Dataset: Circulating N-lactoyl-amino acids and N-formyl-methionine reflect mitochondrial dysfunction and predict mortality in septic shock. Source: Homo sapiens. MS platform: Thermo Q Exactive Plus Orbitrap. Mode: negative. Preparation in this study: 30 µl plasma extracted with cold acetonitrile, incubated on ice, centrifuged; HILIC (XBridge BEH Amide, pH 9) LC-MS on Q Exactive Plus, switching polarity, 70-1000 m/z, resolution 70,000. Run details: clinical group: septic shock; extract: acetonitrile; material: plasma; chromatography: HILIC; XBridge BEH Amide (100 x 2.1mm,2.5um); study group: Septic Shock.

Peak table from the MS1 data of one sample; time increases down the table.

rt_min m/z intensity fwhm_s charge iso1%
4.57 394.147 4.7e4 5 - -
4.59 222.098 9.4e5 8 1 8
4.59 289.068 6.7e5 5 - -
4.59 311.050 5.5e5 5 - -
4.59 271.155 4.8e5 6 1 14
4.59 102.020 4.7e5 8 - -
4.59 247.063 3.9e5 5 - -
4.59 217.053 2.8e5 7 - -
4.59 100.041 2.7e5 11 - -
4.59 272.059 2.2e5 5 - -
4.59 88.004 2.0e5 10 - -
4.59 159.030 1.3e5 8 - -
4.59 246.067 1.1e5 5 - -
4.59 228.032 1.1e5 6 - -
4.59 350.127 1.0e5 5 - -
4.59 223.009 7.8e4 6 - -
4.61 302.661 6.4e5 7 2 36
4.61 307.084 5.6e5 9 1 12
4.61 370.136 3.6e5 5 - -
4.61 292.068 1.7e5 4 - -
4.61 161.082 1.5e5 6 - -
4.61 306.088 1.4e5 11 - -
4.61 275.058 1.4e5 5 - -
4.61 371.150 1.3e5 7 - -
4.61 342.141 1.2e5 5 - -
4.61 344.655 1.1e5 7 - -
4.61 374.113 9.8e4 5 - -
4.61 359.056 8.4e4 11 - -
4.61 263.058 5.5e4 12 - -
4.63 539.139 4.4e5 6 1 19
4.63 211.002 4.3e5 6 - -
4.63 430.005 3.7e5 8 1 17
4.63 72.993 3.0e5 9 - -
4.63 434.021 2.2e5 8 - -
4.63 368.049 2.1e5 6 - -
4.63 319.021 1.6e5 7 - -
4.63 251.004 1.6e5 6 - -
4.63 195.035 1.2e5 6 - -
4.63 124.023 1.1e5 7 - -
4.63 368.120 1.1e5 7 - -
4.63 451.987 9.7e4 8 - -
4.63 340.125 8.8e4 14 - -
4.63 132.997 8.7e4 7 - -
4.63 789.064 8.0e4 5 - -
4.63 172.045 7.9e4 15 - -
4.63 208.006 7.1e4 6 - -
4.63 282.997 6.5e4 5 - -
4.63 110.007 6.0e4 5 - -
4.63 811.047 5.9e4 6 - -
4.63 223.097 5.8e4 7 - -
4.63 126.015 5.7e4 7 - -
4.63 191.108 5.2e4 6 - -
4.65 163.061 7.9e5 7 1 8
4.65 324.094 6.9e5 11 1 13
4.65 412.039 4.6e5 6 1 19
4.65 328.107 4.2e5 5 1 13
4.65 416.011 4.1e5 7 1 15
4.65 335.079 3.7e5 11 1 15
4.65 437.034 2.3e5 6 - -
4.65 410.060 2.1e5 6 - -
4.65 327.094 1.7e5 6 - -
4.65 316.051 1.6e5 7 - -
4.65 212.002 1.4e5 7 - -
4.65 299.099 1.3e5 6 - -
4.65 173.082 1.3e5 9 - -
4.65 393.045 1.1e5 6 - -
4.65 326.125 1.1e5 9 - -
4.65 511.108 1.1e5 5 - -
4.65 157.026 1.0e5 5 - -
4.65 543.281 8.9e4 6 - -
4.65 168.013 8.3e4 6 - -
4.65 332.145 7.8e4 7 - -
4.65 123.997 7.4e4 7 - -
4.65 293.051 6.9e4 5 - -
4.65 331.071 6.7e4 6 - -
4.65 235.046 5.8e4 7 - -
4.65 497.129 5.7e4 5 - -
4.65 354.120 5.6e4 10 - -
4.65 431.985 5.0e4 5 - -
4.67 202.109 5.0e5 7 1 11
4.67 283.030 2.5e5 6 - -
4.67 334.083 1.3e5 9 - -
4.67 282.034 7.5e4 6 - -
4.67 152.049 6.9e4 5 - -
4.67 132.030 6.2e4 9 - -
4.67 198.114 6.1e4 5 - -
4.67 325.077 5.2e4 14 - -
4.69 99.007 2.1e5 35 - -
4.69 213.113 2.0e5 7 - -
4.69 179.038 1.1e5 26 - -
4.71 187.042 9.3e5 5 - -
4.71 218.104 3.2e5 5 - -
4.71 674.322 3.0e5 6 1 40
4.71 577.068 1.7e5 7 - -
4.71 226.058 1.2e5 11 - -
4.71 225.088 1.2e5 11 - -
4.71 266.013 8.2e4 21 - -
4.71 330.040 6.9e4 12 - -
4.71 165.042 5.0e4 26 - -
4.71 490.072 5.0e4 5 - -
4.71 211.072 4.7e4 6 - -
4.73 142.087 8.7e5 6 1 8
4.73 332.080 3.9e5 12 1 11
4.73 204.014 2.9e5 9 - -
4.73 239.991 2.8e5 9 - -
4.73 366.109 2.7e5 9 - -
4.73 365.089 2.2e5 7 - -
4.73 264.035 2.0e5 9 - -
4.73 182.112 1.9e5 11 - -
4.73 331.083 1.3e5 8 - -
4.73 209.067 1.1e5 9 - -
4.73 245.140 7.7e4 5 - -
4.73 269.060 7.3e4 6 - -
4.75 356.099 9.8e5 7 1 16
4.75 387.053 9.4e5 7 1 10
4.75 397.116 4.2e5 7 1 13
4.75 214.102 3.0e5 7 - -
4.75 283.078 2.2e5 6 - -
4.75 403.122 1.8e5 6 - -
4.75 199.098 1.7e5 7 - -
4.75 354.104 1.6e5 11 - -
4.75 592.075 1.5e5 6 - -
4.75 339.056 1.5e5 12 - -
4.75 199.072 1.2e5 7 - -
4.75 201.113 1.1e5 8 - -
4.75 241.988 9.7e4 7 - -
4.75 396.119 9.2e4 7 - -
4.75 189.077 8.4e4 5 - -
4.75 403.027 8.4e4 5 - -
4.75 107.050 7.9e4 8 - -
4.75 349.052 6.8e4 7 - -
4.75 561.120 6.1e4 5 - -
4.75 267.010 5.8e4 5 - -
4.75 408.132 5.7e4 6 - -
4.75 364.094 5.3e4 7 - -
4.75 398.131 4.9e4 6 - -
4.77 468.171 8.2e5 6 1 20
4.77 245.043 6.5e5 9 1 9
4.77 385.088 4.0e5 6 1 16
4.77 111.031 2.5e5 7 - -
4.77 343.188 2.5e5 6 - -
4.77 466.206 1.8e5 5 - -
4.77 363.075 1.4e5 8 - -
4.77 238.025 1.3e5 7 - -
4.77 319.143 1.2e5 5 - -
4.77 322.066 1.2e5 5 - -
4.77 208.062 9.5e4 6 - -
4.77 106.044 7.0e4 5 - -
4.77 205.119 6.9e4 8 - -
4.77 88.997 5.9e4 14 - -
4.77 590.110 5.9e4 5 - -
4.79 258.075 7.1e5 5 - -
4.79 262.070 4.4e5 7 - -
4.79 410.147 2.8e5 6 - -
4.79 222.098 2.7e5 6 - -
4.79 260.072 2.5e5 5 - -
4.79 163.040 2.2e5 6 - -
4.79 112.015 2.1e5 9 - -
4.79 360.130 1.9e5 6 - -
4.79 122.000 1.9e5 9 - -
4.79 383.123 1.7e5 6 - -
4.79 365.072 1.6e5 7 - -
4.79 140.023 1.3e5 8 - -
4.79 181.064 9.7e4 7 - -
4.79 285.094 9.6e4 5 - -
4.79 259.059 9.1e4 8 - -
4.79 272.063 8.8e4 5 - -
4.79 93.035 8.5e4 8 - -
4.79 242.052 8.2e4 8 - -
4.79 202.049 7.7e4 6 - -
4.79 119.050 7.5e4 5 - -
4.79 339.092 7.1e4 5 - -
4.79 381.085 6.5e4 18 - -
4.79 221.053 5.8e4 12 - -
4.81 531.110 5.9e5 5 1 19
4.81 612.227 3.5e5 6 - -
4.81 189.088 2.6e5 7 - -
4.81 181.949 2.0e5 6 - -
4.81 324.073 1.7e5 9 - -
4.81 571.040 1.6e5 6 - -
4.81 573.036 1.5e5 5 - -
4.81 541.265 1.5e5 7 1 32
4.81 465.165 1.3e5 5 - -
4.81 98.949 1.2e5 20 - -
4.81 529.144 1.2e5 5 - -
4.81 122.025 1.1e5 34 - -
4.81 166.003 1.0e5 9 - -
4.81 474.125 9.8e4 5 - -
4.81 166.029 9.5e4 6 - -
4.81 236.060 8.9e4 6 - -
4.81 512.125 8.2e4 7 - -
4.81 405.138 8.0e4 5 - -
4.81 287.077 7.1e4 6 - -
4.81 161.009 5.5e4 12 - -
4.81 88.988 5.5e4 8 - -
4.81 124.991 5.1e4 15 - -
4.81 115.004 4.6e4 9 - -
4.83 509.127 1.1e6 5 1 18
4.83 471.126 9.9e5 6 1 18
4.83 675.166 9.1e5 5 1 33
